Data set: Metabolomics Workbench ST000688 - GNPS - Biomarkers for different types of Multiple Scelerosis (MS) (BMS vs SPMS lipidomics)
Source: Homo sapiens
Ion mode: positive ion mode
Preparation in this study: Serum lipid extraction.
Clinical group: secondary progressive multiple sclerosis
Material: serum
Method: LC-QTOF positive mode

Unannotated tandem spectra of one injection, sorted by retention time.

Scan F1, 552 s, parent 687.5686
687.568 100
680.622 21
319.225 6
301.213 1
554.511 1
413.354 1
685.358 1
412.351 1

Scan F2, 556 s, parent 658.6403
658.648 100
640.628 80
360.352 13

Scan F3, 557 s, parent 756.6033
756.608 100
696.583 29
337.241 15
355.253 6
700.657 4
397.292 3
184.073 2
416.311 1
636.534 1
714.602 1
360.350 1
754.195 1
373.262 1
415.306 1

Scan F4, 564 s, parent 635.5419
635.535 100
267.192 7
603.597 2
633.498 2
617.580 2
618.434 1
633.432 1
618.416 1
369.349 1
617.514 1
617.237 1
492.284 1
121.095 1

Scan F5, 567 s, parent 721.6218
721.623 100
439.374 11
523.470 8
467.406 6
397.274 5
59.063 4
580.536 4
495.435 3
549.490 3
451.217 2
521.457 2
689.682 2
493.430 2
469.194 1
184.072 1
704.672 1
703.702 1
551.500 1

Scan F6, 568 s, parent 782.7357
782.732 100
184.073 75
88.113 14
723.494 13
551.502 13
264.267 10
523.474 9
599.500 9
502.497 8
780.034 3
495.440 3
236.238 2
146.981 2
722.489 2
780.106 2
577.525 2
502.393 2

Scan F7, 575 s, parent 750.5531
750.558 100
88.112 11
451.377 4
715.590 4
715.675 4
477.395 3
465.392 3
479.407 3
561.492 3
549.488 2
577.514 2
493.422 2
479.307 2
748.183 2
733.581 2
563.499 1
521.452 1
507.441 1

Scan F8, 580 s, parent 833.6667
833.664 100
184.073 3
774.512 2
650.510 2
650.591 1
185.073 1
774.577 1
773.615 1
529.416 1

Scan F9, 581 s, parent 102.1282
102.129 100
60.084 47
60.047 41
58.067 24
74.099 11
72.084 4
57.072 2
59.898 1
61.070 1
53.017 1
53.004 1
57.891 1

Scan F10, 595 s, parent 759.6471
759.646 100
184.073 42
185.076 5
481.425 2
509.454 2
517.427 1
125.001 1
503.412 1
757.193 1
757.245 1
531.437 1
495.450 1
565.512 1

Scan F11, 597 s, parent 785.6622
785.663 100
184.072 12
521.458 1
185.075 1
563.497 1
529.432 1
585.486 1
577.521 1
102.127 1
783.130 1

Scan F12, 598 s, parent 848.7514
848.751 100
548.476 15
550.485 15
549.479 13
831.726 11
600.507 11
547.473 9
602.514 9
551.487 8
603.516 7
574.490 7
576.502 6
601.512 6
575.496 5
552.497 4
599.505 4
572.479 4
577.503 3

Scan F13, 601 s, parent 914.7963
603.534 100
897.754 23
615.498 5
605.549 4
88.113 3
601.519 3
577.517 2
339.287 1
610.592 1
613.485 1
879.747 1

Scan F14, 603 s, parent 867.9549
523.474 100
851.715 47
587.484 40
547.474 40
595.469 40
849.723 36
599.499 35
573.476 30
564.803 29
623.506 27
579.526 27
563.789 26
597.487 25
88.114 24
601.519 24
625.514 21
571.468 20
233.188 18

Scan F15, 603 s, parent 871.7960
576.505 100
598.491 94
854.731 92
574.490 91
575.502 72
573.487 64
597.487 59
600.506 45
572.476 22
599.503 22
836.720 18
261.221 16
602.522 12
571.472 11
337.274 8
313.274 8
578.521 8
262.225 7

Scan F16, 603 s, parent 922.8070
576.507 100
577.510 90
625.516 61
905.753 59
575.502 42
649.511 31
599.503 27
901.721 22
648.506 22
623.500 17
624.506 17
601.514 12
627.530 8
574.490 8
600.505 6
597.487 6
312.240 6
651.527 6

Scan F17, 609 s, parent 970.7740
970.787 100
623.503 14
625.519 14
953.759 4
697.520 4
575.503 3
116.143 2
852.713 2
597.489 2
905.637 2
649.515 2
675.557 2
953.665 1
666.639 1
313.270 1
577.506 1
647.504 1
935.680 1

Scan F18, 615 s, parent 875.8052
578.516 100
577.511 94
602.515 88
576.504 86
601.510 80
858.754 79
575.497 46
579.525 46
600.507 37
580.529 33
574.492 21
604.531 18
603.526 16
840.742 11
599.504 8
263.234 5
262.224 5
573.486 4

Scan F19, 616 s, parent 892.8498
892.843 100
612.608 27
262.253 18
877.727 14
264.268 8
577.518 7
88.113 4
575.504 2
612.505 2
597.483 2
621.485 2
392.389 1
599.504 1
874.859 1
636.632 1
610.598 1
605.544 1
889.851 1

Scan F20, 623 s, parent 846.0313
549.488 100
547.468 80
573.492 77
758.562 62
575.500 57
603.534 49
829.740 40
601.512 30
264.270 28
563.522 24
236.234 23
545.455 18
601.526 12
588.580 12
564.507 12
551.494 6
548.479 6
547.508 6

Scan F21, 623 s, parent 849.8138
576.507 100
552.507 61
575.504 61
550.491 37
551.504 37
578.522 25
549.488 20
604.538 13
577.518 12
603.534 5
832.748 4
548.476 3
263.236 3
313.273 2
239.236 2
847.035 2
547.472 2
264.240 1

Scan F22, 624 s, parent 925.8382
604.540 100
603.536 52
908.780 44
578.524 31
626.523 31
624.508 28
628.539 28
577.520 19
652.539 16
625.520 14
627.536 13
623.505 13
287.237 12
203.179 9
269.227 8
288.241 7
341.306 6
339.290 5

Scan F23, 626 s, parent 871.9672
575.503 100
599.504 70
573.486 31
855.742 27
601.522 26
868.738 19
577.522 17
551.498 11
854.729 11
589.514 9
264.268 8
265.267 7
576.509 7
574.490 6
598.484 6
261.223 6
262.250 5
586.586 5

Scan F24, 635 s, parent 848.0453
575.501 100
549.488 63
551.502 56
602.523 29
577.512 28
603.533 14
574.492 11
578.527 10
550.494 10
576.508 8
548.469 8
591.540 7
547.466 7
831.743 5
265.252 5
565.513 4
591.513 3
184.072 2

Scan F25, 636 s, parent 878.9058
579.524 100
578.521 98
605.540 85
604.538 77
577.517 57
603.535 31
576.507 16
580.536 15
581.540 14
861.781 11
575.503 4
265.253 4
875.975 4
266.256 3
607.556 3
606.551 2
340.293 2
239.237 1

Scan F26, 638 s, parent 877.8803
578.522 100
604.539 85
577.519 72
603.535 56
576.508 35
580.538 30
579.533 20
575.504 19
860.780 9
606.552 6
265.253 4
874.976 3
605.550 3
266.257 2
313.274 2
339.290 2
239.237 2
263.237 1

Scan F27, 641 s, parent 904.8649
605.542 100
604.538 89
603.531 55
607.557 26
602.523 24
606.553 22
887.798 13
601.519 7
631.560 7
630.553 4
575.503 3
901.909 2
265.252 2
577.514 2
869.789 2
340.292 2
579.525 2
339.289 2

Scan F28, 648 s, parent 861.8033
861.792 100
579.535 27
577.519 25
605.550 24
843.779 2
265.252 1
341.304 1
313.274 1
588.548 1
239.236 1
564.540 1
531.513 1
859.004 1
267.267 1

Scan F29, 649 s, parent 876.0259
577.519 100
603.535 53
602.523 43
576.507 40
578.522 35
575.504 23
601.519 18
858.763 8
579.532 6
604.539 3
265.252 2
859.771 2
263.237 2
605.546 1
840.765 1
339.290 1
239.237 1

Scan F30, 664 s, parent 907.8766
606.555 100
608.570 58
605.551 52
607.566 31
634.586 12
578.523 9
633.582 5
577.519 5
580.538 2
579.537 2
625.515 2
890.828 2
550.493 1
636.602 1
341.305 1
904.915 1
662.618 1

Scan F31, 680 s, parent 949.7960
949.792 100
650.615 47
676.630 34
649.615 24
648.596 18
578.524 15
662.612 13
939.830 11
605.545 10
669.556 10
606.556 10
690.644 10
564.505 9
577.522 9
675.626 9
592.536 8
580.536 7
591.529 6

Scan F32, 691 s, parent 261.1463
98.976 100
242.974 39
159.031 34
99.979 30
140.002 25
201.000 21
201.062 17
160.034 14
140.961 14
141.006 11
121.101 10
203.028 8
95.087 7
159.058 7
201.089 5
176.099 5
140.979 4
55.997 4

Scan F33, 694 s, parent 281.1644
151.027 100
150.025 85
149.022 62
281.166 14
207.091 11
206.089 7
122.032 5
123.034 4
121.028 3
205.086 2
180.975 2
160.997 2
221.087 2
57.072 1
93.032 1
177.047 1
100.974 1
66.044 1

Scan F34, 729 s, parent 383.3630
301.140 100
383.366 38
301.288 4
301.211 3
313.287 2
81.071 2
175.147 2
302.143 2
287.272 2
95.086 2
189.162 2
147.116 2
135.116 1
121.100 1
161.132 1
163.147 1
133.101 1
157.100 1
